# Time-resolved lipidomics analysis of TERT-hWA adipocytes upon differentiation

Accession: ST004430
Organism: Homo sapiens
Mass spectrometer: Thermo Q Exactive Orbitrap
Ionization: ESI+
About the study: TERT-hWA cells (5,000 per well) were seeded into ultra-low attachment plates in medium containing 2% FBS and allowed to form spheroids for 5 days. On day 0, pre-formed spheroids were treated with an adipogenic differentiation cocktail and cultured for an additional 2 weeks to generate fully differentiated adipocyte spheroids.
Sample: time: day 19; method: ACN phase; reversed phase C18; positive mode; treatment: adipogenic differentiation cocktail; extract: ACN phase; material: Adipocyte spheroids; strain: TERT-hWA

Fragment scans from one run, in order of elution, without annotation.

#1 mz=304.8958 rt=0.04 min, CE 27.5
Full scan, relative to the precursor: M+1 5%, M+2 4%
MZ: 90.977,97.007,168.966
Rel. Int.: 100,5,3

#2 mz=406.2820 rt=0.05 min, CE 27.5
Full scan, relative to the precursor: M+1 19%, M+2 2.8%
MZ: 53.042,129.019,142.939,164.921,185.082
Rel. Int.: 16,20,21,100,60

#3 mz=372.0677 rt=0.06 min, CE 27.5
MZ: 58.048,58.904,68.941,90.977,97.008,98.985,161.836,174.993,179.881,208.962,327.079
Rel. Int.: 26,26,30,82,100,80,28,53,29,29,76

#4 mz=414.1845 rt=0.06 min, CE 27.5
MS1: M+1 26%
MZ: 62.956,90.958,90.977,97.006,124.919,136.013,162.018,164.921,198.096,327.078
Rel. Int.: 19,20,66,58,19,19,22,51,19,100

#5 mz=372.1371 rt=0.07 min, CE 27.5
MZ: 52.044,60.082,90.977,97.008,98.985,133.102,167.173,174.993,199.162,285.110,327.079,337.956,339.204
Rel. Int.: 20,22,100,93,39,25,24,28,17,19,40,20,21

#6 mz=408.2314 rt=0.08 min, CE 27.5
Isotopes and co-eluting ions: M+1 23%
MZ: 59.051,89.060,90.977,96.041,97.006,97.009,133.086,164.921,195.124,251.047,299.884,311.106
Rel. Int.: 8,30,13,7,25,15,32,13,43,100,8,22

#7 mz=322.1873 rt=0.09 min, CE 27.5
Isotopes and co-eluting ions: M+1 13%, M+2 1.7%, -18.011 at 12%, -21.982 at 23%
MZ: 62.940,90.977,97.007,132.950,159.000,180.895,187.097,194.885,202.917,204.772
Rel. Int.: 41,56,53,49,40,97,100,44,40,46

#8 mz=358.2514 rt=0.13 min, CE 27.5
MZ: 90.977,91.055,97.008,149.024,159.021,164.921,215.084,222.879,232.909,237.878,246.926,356.050
Rel. Int.: 16,73,24,37,10,100,25,66,15,8,9,7

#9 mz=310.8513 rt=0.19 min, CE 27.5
MZ: 65.889,79.955,96.923,97.007,101.883,106.951,164.921,178.063,189.232,216.807,238.103,246.197
Rel. Int.: 2,2,3,9,2,7,100,2,2,2,2,3

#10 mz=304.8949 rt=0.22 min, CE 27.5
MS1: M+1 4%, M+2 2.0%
MZ: 90.977,97.007
Rel. Int.: 100,4

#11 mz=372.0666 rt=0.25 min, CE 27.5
MZ: 52.938,79.003,85.899,90.076,90.977,97.006,98.985,161.019,164.920,167.107,174.993,192.246,227.267,252.745,272.725,327.079,362.064
Rel. Int.: 22,29,24,30,84,100,31,26,26,23,36,27,31,30,23,92,29

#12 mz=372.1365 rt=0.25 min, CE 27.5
MZ: 65.883,90.977,97.007,98.985,124.859,159.042,164.921,174.993,199.107,327.078,329.822
Rel. Int.: 100,100,85,61,20,21,32,60,19,51,21

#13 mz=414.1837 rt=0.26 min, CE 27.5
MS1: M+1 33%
MZ: 73.966,80.949,84.098,90.020,90.977,97.007,102.128,119.897,134.841,164.921,172.053,220.935,232.129,240.159,327.079,336.757
Rel. Int.: 24,55,27,25,100,70,32,23,25,52,27,37,27,29,56,25

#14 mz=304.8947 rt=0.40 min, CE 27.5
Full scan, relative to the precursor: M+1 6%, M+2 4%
MZ: 90.977,97.006,97.009,164.921,236.907
Rel. Int.: 100,3,3,3,2

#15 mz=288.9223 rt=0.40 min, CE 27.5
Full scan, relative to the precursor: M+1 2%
MZ: 90.977,97.006,97.009,220.935
Rel. Int.: 100,2,2,18

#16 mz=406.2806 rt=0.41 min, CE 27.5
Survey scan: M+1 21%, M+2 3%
MZ: 63.075,90.977,91.106,94.985,97.009,164.921,185.081,306.855,365.733,392.241
Rel. Int.: 28,34,23,23,55,100,91,32,24,24

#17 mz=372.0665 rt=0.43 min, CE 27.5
MZ: 90.977,97.006,98.985,108.058,174.992,259.263,287.860,327.078
Rel. Int.: 100,76,67,36,47,35,34,60

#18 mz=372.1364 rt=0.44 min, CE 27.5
MZ: 67.948,74.956,90.977,97.008,98.985,111.992,164.921,196.227,307.958,327.079
Rel. Int.: 15,15,100,69,59,17,22,19,16,37

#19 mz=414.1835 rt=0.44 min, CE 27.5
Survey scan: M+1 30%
MZ: 57.934,65.988,65.990,80.949,83.075,90.977,97.008,164.921,190.865,223.128,246.190,327.078,331.198,380.711,396.463
Rel. Int.: 9,100,34,15,10,36,43,29,15,11,12,33,13,12,13

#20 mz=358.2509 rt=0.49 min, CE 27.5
MZ: 53.934,90.977,91.055,97.008,149.024,164.921,184.923,197.250,215.084,222.880,232.909,275.142,293.838
Rel. Int.: 7,12,69,28,32,100,8,8,26,58,16,9,9

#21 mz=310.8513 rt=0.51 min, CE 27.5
MZ: 58.027,90.978,97.006,97.009,108.116,164.921,226.150,253.765,284.193
Rel. Int.: 2,4,5,6,2,100,3,2,2

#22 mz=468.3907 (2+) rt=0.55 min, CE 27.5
MZ: 66.396,66.401,66.404,66.406,70.624,89.061,90.977,95.841,97.007,101.852,101.901,111.618,125.816,128.954,133.086,140.891,155.589,164.879,177.113,225.331,231.601,249.625,264.929,283.176,288.606,290.237,343.738,372.795,417.609,473.124,531.351,545.217,661.880,697.874,736.953,900.826
Rel. Int.: 13,17,100,24,11,90,18,12,41,15,15,11,14,38,87,14,11,12,51,12,13,12,16,56,15,14,12,15,15,14,13,14,17,15,15,14

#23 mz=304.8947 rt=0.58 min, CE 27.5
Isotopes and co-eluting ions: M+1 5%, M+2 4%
MZ: 65.889,65.891,90.977,97.009
Rel. Int.: 2,16,100,4

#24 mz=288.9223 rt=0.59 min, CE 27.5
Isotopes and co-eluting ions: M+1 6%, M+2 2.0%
MZ: 90.977,97.007,220.935
Rel. Int.: 100,6,16

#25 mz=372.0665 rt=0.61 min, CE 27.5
MZ: 54.895,90.977,97.007,98.985,128.173,141.859,174.993,250.028,251.000,327.078,351.822
Rel. Int.: 28,69,100,99,30,32,56,36,38,55,35

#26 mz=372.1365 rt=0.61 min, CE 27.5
MZ: 54.991,82.946,90.977,91.071,97.008,98.985,101.015,105.142,159.042,164.921,174.993,200.999,316.985,327.079,366.783
Rel. Int.: 20,26,100,19,39,61,20,19,22,25,46,20,23,74,21

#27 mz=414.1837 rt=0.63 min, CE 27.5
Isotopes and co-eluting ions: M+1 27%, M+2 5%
MZ: 66.036,80.949,90.977,97.006,107.946,135.130,145.865,164.921,311.689,327.079,388.346
Rel. Int.: 100,14,31,21,10,10,10,15,10,26,10

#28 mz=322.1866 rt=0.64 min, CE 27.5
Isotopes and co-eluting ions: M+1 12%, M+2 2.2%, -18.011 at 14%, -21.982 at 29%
MZ: 88.985,97.006,97.008,99.988,107.967,145.821,157.050,187.097,262.778
Rel. Int.: 27,37,66,32,46,31,42,100,37

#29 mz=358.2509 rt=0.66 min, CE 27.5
MZ: 67.003,73.058,91.055,97.008,149.024,164.921,202.181,215.084,222.879,232.909
Rel. Int.: 9,7,100,31,28,84,9,39,42,11

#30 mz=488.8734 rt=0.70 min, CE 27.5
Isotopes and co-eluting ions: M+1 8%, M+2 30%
MZ: 66.037,66.038,80.949,82.916,82.946,97.007,104.039,198.863,270.044,306.900
Rel. Int.: 16,100,35,7,8,30,7,8,7,8

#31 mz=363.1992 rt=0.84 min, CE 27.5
MZ: 90.977,158.964,226.954
Rel. Int.: 100,58,7

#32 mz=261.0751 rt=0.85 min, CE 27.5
MZ: 66.041,80.949,82.946,135.003,217.086,217.105,229.105,243.102,261.076
Rel. Int.: 30,17,39,15,9,22,11,65,100

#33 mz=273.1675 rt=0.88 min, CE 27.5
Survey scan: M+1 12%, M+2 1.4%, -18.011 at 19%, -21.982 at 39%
MZ: 161.100,273.168
Rel. Int.: 1,100

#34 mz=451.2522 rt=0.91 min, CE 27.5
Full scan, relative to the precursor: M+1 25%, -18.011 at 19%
MZ: 57.071,83.050,117.010,135.021,147.021,165.032,175.016,181.026,227.047,231.078,275.069,313.121,321.029,331.131,339.040,369.183,377.092,387.194,395.103,433.155,451.253
Rel. Int.: 4,13,10,4,4,24,13,2,2,6,9,5,8,100,13,4,43,19,47,18,32

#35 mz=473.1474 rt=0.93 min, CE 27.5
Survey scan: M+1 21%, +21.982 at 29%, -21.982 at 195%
MZ: 59.050,97.008,409.176,417.085,450.203,473.148
Rel. Int.: 2,1,39,3,1,100

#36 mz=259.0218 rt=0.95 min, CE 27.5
MZ: 80.949,82.946,86.061,97.007,129.055,174.953,192.964,217.159,232.011,253.022,259.022
Rel. Int.: 13,16,3,3,4,100,29,2,59,2,3

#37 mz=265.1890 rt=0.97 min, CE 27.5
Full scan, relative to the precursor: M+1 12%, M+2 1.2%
MZ: 80.949,122.072,181.065,191.105,265.189
Rel. Int.: 3,1,3,1,100

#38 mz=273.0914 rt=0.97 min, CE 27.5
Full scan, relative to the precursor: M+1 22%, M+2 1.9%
MZ: 188.969,255.175,273.092
Rel. Int.: 1,1,100

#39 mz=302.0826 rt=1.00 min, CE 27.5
MZ: 97.008,101.038,188.835,221.081,222.791
Rel. Int.: 100,38,32,37,37

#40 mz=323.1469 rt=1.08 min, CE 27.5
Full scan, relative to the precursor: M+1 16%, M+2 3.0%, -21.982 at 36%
MZ: 57.050,57.071,69.879,80.949,91.097,97.006,97.009,97.982,108.888,161.115,173.806,251.126,304.777,323.147
Rel. Int.: 1,1,1,21,1,2,1,1,1,1,1,14,1,100
